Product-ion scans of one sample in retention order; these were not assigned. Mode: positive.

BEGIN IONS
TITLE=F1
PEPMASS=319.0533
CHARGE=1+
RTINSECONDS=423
319.0532 3
301.1182 29
296.0389 5
287.1025 8
278.0268 23
273.0215 28
255.0109 61
250.0056 82
241.0972 4
237.0008 4
231.9950 100
217.2006 30
213.9849 7
213.1025 3
END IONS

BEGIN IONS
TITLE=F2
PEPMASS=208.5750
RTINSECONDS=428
197.0670 13
195.9745 2
188.0617 55
177.0551 2
174.0511 69
169.0360 2
165.0458 100
160.0304 5
156.0402 12
147.0357 3
146.0198 10
137.0144 15
128.0094 3
57.0706 78
END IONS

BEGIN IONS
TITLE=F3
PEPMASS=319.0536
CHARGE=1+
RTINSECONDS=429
319.0544 3
296.0367 7
278.0267 22
273.0212 24
268.0158 3
255.0109 61
250.0055 80
237.0008 4
231.9949 100
221.7572 2
219.7888 1
213.9840 7
195.9747 2
99.0446 2
END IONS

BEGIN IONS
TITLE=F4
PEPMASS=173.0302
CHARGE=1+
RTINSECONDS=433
173.0302 37
150.0141 100
149.9780 8
149.9403 5
148.9770 12
145.1013 2
145.0352 9
132.0037 17
130.9664 5
125.9611 5
122.0194 38
109.1015 5
107.9507 2
99.0037 6
END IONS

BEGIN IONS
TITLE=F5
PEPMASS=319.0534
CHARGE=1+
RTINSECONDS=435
319.0533 2
313.7393 2
296.0382 5
278.0270 28
273.0215 28
255.0108 69
250.0055 79
237.0005 6
231.9949 100
225.0544 58
220.7970 12
220.7841 4
215.0691 2
213.9848 7
END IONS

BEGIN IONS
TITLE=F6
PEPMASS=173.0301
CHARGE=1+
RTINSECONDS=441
173.0302 35
150.0142 100
149.9791 7
149.9403 5
148.9770 11
145.0352 11
132.0037 17
131.9670 3
130.9668 3
125.9612 5
122.0194 39
107.9508 2
99.0038 5
89.9405 2
END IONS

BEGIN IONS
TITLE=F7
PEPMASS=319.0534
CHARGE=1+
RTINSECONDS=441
319.0540 3
296.0381 4
278.0269 25
273.0212 29
268.0158 3
255.0110 62
250.0056 77
237.0009 5
231.9950 100
220.7973 5
220.7839 9
213.9844 11
195.9751 2
92.9759 2
END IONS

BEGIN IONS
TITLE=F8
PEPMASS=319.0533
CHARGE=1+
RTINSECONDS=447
296.0374 6
287.1030 2
278.0269 23
273.0217 27
259.1335 2
255.0109 59
250.0056 79
237.0005 4
231.9951 100
215.2652 44
213.9848 7
165.0549 2
132.0831 2
END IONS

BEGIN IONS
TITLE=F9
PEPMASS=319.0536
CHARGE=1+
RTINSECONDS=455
319.0530 3
296.0381 8
278.0271 27
273.0214 29
255.0109 60
250.0056 81
237.0008 5
231.9950 100
215.9703 19
215.9569 22
213.9849 8
213.0909 5
172.0091 2
109.1016 2
END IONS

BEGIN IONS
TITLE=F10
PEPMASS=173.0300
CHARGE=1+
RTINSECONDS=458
173.0301 35
150.0141 100
149.9781 7
149.9405 4
148.9770 11
145.0352 10
132.0037 19
131.9670 2
130.9665 4
125.9612 4
122.0194 40
107.9508 2
99.0037 6
89.9404 2
END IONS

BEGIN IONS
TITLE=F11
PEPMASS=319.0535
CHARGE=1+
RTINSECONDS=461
319.0529 3
296.0377 4
278.0266 25
273.0215 30
268.0149 3
255.0109 62
250.0056 84
237.0003 5
231.9949 100
220.0253 20
213.9842 10
149.9216 2
94.0156 2
53.9651 2
END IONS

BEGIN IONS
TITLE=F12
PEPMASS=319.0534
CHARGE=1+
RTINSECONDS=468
319.0529 3
298.9439 2
296.0376 7
278.0269 28
273.0215 31
255.0108 68
250.0054 88
237.0008 4
231.9949 100
213.9842 9
195.9746 3
99.0443 3
90.0180 2
56.9656 2
END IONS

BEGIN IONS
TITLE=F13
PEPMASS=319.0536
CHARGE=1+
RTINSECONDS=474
319.0534 3
301.1432 3
296.0368 8
278.0270 27
273.0213 31
255.0109 67
250.0055 83
237.0015 4
231.9950 100
225.0909 3
219.1581 23
214.0606 2
213.9846 6
195.9743 2
END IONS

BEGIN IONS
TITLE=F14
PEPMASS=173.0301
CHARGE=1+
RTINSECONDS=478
173.0301 39
150.0141 100
149.9775 6
149.9404 3
148.9770 9
146.9612 2
145.0352 11
132.0036 17
131.9667 2
130.9665 4
125.9610 4
122.0194 34
109.1015 3
99.0037 4
END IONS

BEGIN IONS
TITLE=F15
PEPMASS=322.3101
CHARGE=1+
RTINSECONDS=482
322.3104 100
301.6842 2
290.2115 5
290.1837 4
272.1725 3
220.9212 9
220.9093 7
220.8898 7
196.2057 13
182.1900 3
86.0970 27
END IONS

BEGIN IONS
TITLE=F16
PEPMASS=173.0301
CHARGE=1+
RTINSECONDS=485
173.0302 40
150.0142 100
149.9800 6
149.9403 3
148.9769 9
146.9613 2
145.1014 3
145.0353 10
132.0036 15
131.0856 3
130.9664 4
125.9611 3
122.0194 38
99.0036 5
END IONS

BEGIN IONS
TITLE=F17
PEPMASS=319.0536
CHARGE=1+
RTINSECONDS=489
319.0545 3
296.0380 6
278.0268 32
273.0215 30
255.0108 66
250.0055 74
237.0007 6
231.9950 100
216.2683 8
213.9844 7
136.1639 3
129.0545 4
101.0602 5
95.0861 4
END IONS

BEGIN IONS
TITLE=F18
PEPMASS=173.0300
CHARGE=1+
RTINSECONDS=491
173.0301 47
150.0141 100
149.9784 4
149.9403 3
148.9771 8
146.9614 2
145.1012 2
145.0352 12
132.0037 16
130.9665 4
128.9508 2
125.9611 3
122.0194 36
99.0037 6
END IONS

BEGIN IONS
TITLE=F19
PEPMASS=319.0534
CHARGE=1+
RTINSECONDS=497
319.0541 3
301.6833 6
296.0370 5
287.1626 3
278.0269 32
273.0213 30
255.0109 69
250.0055 71
237.0003 4
231.9950 100
214.8321 32
214.8190 41
213.9847 8
119.0855 3
END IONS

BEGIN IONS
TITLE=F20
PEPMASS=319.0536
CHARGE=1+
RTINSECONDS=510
319.0533 8
301.1774 3
296.0382 8
278.0272 38
273.0217 35
271.1488 3
268.7943 3
268.0173 3
255.0110 82
250.0056 79
237.0003 6
231.9950 100
213.9846 10
102.9682 3
END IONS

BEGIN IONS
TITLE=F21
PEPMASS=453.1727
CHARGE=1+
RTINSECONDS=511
453.1727 33
367.1361 6
354.9091 6
281.0991 11
216.8688 100
195.0626 9
134.8986 6
123.9608 6
END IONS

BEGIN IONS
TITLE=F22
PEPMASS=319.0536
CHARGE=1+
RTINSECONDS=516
319.0555 4
296.0377 12
278.0270 35
273.0213 28
255.0110 67
250.0056 82
237.0010 5
231.9949 100
219.1615 32
219.1515 4
213.9845 8
154.0714 3
109.1015 4
81.0705 3
END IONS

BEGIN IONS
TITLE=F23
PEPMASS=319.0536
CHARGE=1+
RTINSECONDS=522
301.1799 20
296.0377 8
278.0269 44
273.0212 29
255.0109 70
250.0054 78
231.9950 100
231.1738 5
229.1223 9
220.9290 10
220.9169 14
220.8954 6
213.9846 5
89.0601 4
END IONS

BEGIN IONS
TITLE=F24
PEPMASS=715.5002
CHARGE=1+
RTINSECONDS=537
715.5039 42
546.8824 4
546.8381 3
447.2963 9
433.2799 6
419.2645 8
415.2701 10
405.2496 7
387.2390 10
255.0197 4
245.1389 3
137.0458 100
123.9389 3
121.1015 3
END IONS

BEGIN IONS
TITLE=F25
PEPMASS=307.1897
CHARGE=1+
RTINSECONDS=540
307.1881 100
289.1798 14
275.2008 5
271.1691 9
167.0703 7
163.1118 11
149.0959 5
139.0754 9
131.0858 5
125.0962 4
111.0807 5
107.0858 4
93.0703 5
81.0704 4
END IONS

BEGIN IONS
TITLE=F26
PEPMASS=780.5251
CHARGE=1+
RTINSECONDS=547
780.5258 38
618.4722 100
485.9130 4
417.6969 4
382.2585 23
364.2476 6
311.2584 17
308.2216 21
290.2108 38
199.9472 4
85.0288 4
83.0858 4
81.0704 7
66.9085 4
END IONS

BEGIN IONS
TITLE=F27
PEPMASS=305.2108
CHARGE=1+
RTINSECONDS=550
305.2096 74
287.1638 26
273.1846 100
245.1902 16
175.1117 15
161.0962 21
147.0806 15
145.1012 14
135.0804 18
131.0857 14
121.1014 18
119.0859 15
95.0860 14
81.0704 22
END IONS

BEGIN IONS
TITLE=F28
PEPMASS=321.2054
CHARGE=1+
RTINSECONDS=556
321.2037 87
289.1795 100
271.1690 19
265.1795 4
261.1848 10
253.1583 4
243.1744 5
233.1536 14
205.1586 5
177.0908 4
159.0806 5
135.0805 4
95.0858 5
81.0704 4
END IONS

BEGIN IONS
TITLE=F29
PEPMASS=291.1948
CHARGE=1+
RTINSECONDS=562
291.1939 100
273.1851 29
245.1904 6
147.1166 6
145.1010 5
135.1168 6
135.0806 7
133.1011 7
119.0858 5
109.1013 7
109.0650 8
95.0859 9
93.0703 6
81.0705 7
END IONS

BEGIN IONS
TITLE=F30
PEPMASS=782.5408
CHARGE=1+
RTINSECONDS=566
782.5408 35
620.4880 100
382.2585 21
364.2478 9
313.2735 23
308.2219 22
290.2112 41
97.0288 3
95.0860 4
91.0395 4
85.1018 3
85.0290 4
71.0862 5
57.0704 4
END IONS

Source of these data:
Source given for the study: environmental samples
Material: algae extract
Method: laboratory 8
Extract: PPL solid-phase extraction
Title: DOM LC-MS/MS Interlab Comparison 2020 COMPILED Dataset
